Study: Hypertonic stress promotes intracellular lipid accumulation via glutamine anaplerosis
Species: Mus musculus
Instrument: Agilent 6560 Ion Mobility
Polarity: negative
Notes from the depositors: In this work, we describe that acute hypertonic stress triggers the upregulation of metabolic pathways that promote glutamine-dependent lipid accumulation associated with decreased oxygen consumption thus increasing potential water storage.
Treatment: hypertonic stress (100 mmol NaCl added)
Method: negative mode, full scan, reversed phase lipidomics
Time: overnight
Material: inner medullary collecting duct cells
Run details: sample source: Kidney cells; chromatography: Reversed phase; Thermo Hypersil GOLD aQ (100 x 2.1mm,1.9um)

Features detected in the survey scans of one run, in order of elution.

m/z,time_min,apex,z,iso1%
242.991,21.60,1.6e4,-,-
241.008,21.61,1.5e4,-,-
231.003,21.61,1.3e4,-,-
212.998,21.61,1.2e4,-,-
336.999,21.65,1.5e4,-,-
264.991,21.65,1.4e4,-,-
297.001,21.65,1.3e4,-,-
337.027,21.65,1.3e4,-,-
271.017,21.65,9.5e3,-,-
804.575,21.65,8.0e3,-,-
238.995,21.66,9.4e3,-,-
1137.076,21.66,8.5e3,-,-
272.996,21.68,1.3e4,-,-
226.997,21.71,2.0e4,-,-
341.005,21.73,2.5e4,-,-
230.987,21.73,1.2e4,-,-
489.271,21.73,8.1e3,-,-
243.160,21.76,1.1e4,-,-
192.991,21.78,1.7e4,-,-
263.002,21.78,1.3e4,-,-
305.020,21.78,1.3e4,-,-
241.005,21.78,1.3e4,-,-
201.113,21.78,1.0e4,-,-
242.989,21.80,1.7e4,-,-
207.005,21.81,9.3e3,-,-
649.033,21.83,1.3e4,-,-
260.999,21.83,1.1e4,-,-
271.004,21.83,1.1e4,-,-
254.988,21.85,1.5e4,-,-
369.033,21.86,1.0e4,-,-
214.996,21.86,9.5e3,-,-
266.999,21.95,1.1e4,-,-
178.994,21.95,8.0e3,-,-
244.995,21.96,1.4e4,-,-
353.008,22.01,1.6e4,-,-
221.003,22.01,8.2e3,-,-
267.006,22.03,1.3e4,-,-
254.995,22.04,1.4e4,-,-
206.988,22.04,8.0e3,-,-
289.006,22.06,1.5e4,-,-
295.002,22.06,1.3e4,-,-
240.990,22.06,9.1e3,-,-
459.017,22.09,1.4e4,-,-
585.028,22.09,1.3e4,-,-
286.999,22.11,1.8e4,-,-
254.988,22.11,1.5e4,-,-
336.999,22.11,1.5e4,-,-
337.027,22.11,1.3e4,-,-
271.017,22.11,8.9e3,-,-
215.128,22.11,8.2e3,-,-
369.001,22.13,1.8e4,-,-
244.985,22.13,1.3e4,-,-
241.005,22.13,1.3e4,-,-
292.998,22.13,1.1e4,-,-
337.008,22.14,1.5e4,-,-
276.996,22.16,1.9e4,-,-
325.001,22.16,1.6e4,-,-
279.002,22.16,1.2e4,-,-
222.999,22.16,1.1e4,-,-
207.000,22.16,8.4e3,-,-
162.983,22.18,1.3e4,-,-
377.009,22.19,1.4e4,-,-
250.994,22.21,1.3e4,-,-
271.004,22.21,1.1e4,-,-
251.009,22.21,9.1e3,-,-
242.987,22.23,1.5e4,-,-
285.001,22.23,1.5e4,-,-
243.004,22.23,1.0e4,-,-
335.005,22.24,1.4e4,-,-
336.998,22.24,1.4e4,-,-
327.001,22.24,1.4e4,-,-
230.988,22.26,1.4e4,-,-
407.010,22.28,1.4e4,-,-
283.002,22.28,1.3e4,-,-
218.997,22.28,1.0e4,-,-
485.018,22.29,1.5e4,-,-
232.985,22.29,8.4e3,-,-
1205.079,22.36,8.0e3,-,-
205.006,22.39,8.9e3,-,-
421.188,22.41,1.9e4,-,-
369.004,22.41,1.9e4,-,-
387.014,22.43,1.7e4,-,-
441.010,22.43,1.5e4,-,-
283.004,22.43,1.5e4,-,-
241.008,22.43,1.5e4,-,-
304.997,22.43,1.3e4,-,-
274.998,22.44,1.5e4,-,-
267.005,22.44,1.2e4,-,-
266.988,22.44,1.2e4,-,-
270.998,22.44,1.2e4,-,-
411.013,22.46,1.4e4,-,-
254.988,22.48,1.5e4,-,-
369.034,22.48,1.2e4,-,-
215.128,22.48,9.2e3,-,-
271.018,22.48,9.0e3,-,-
415.232,22.48,7.9e3,-,-
113.061,22.49,2.8e4,-,-
315.006,22.49,1.3e4,-,-
233.003,22.49,9.3e3,-,-
232.985,22.49,8.8e3,-,-
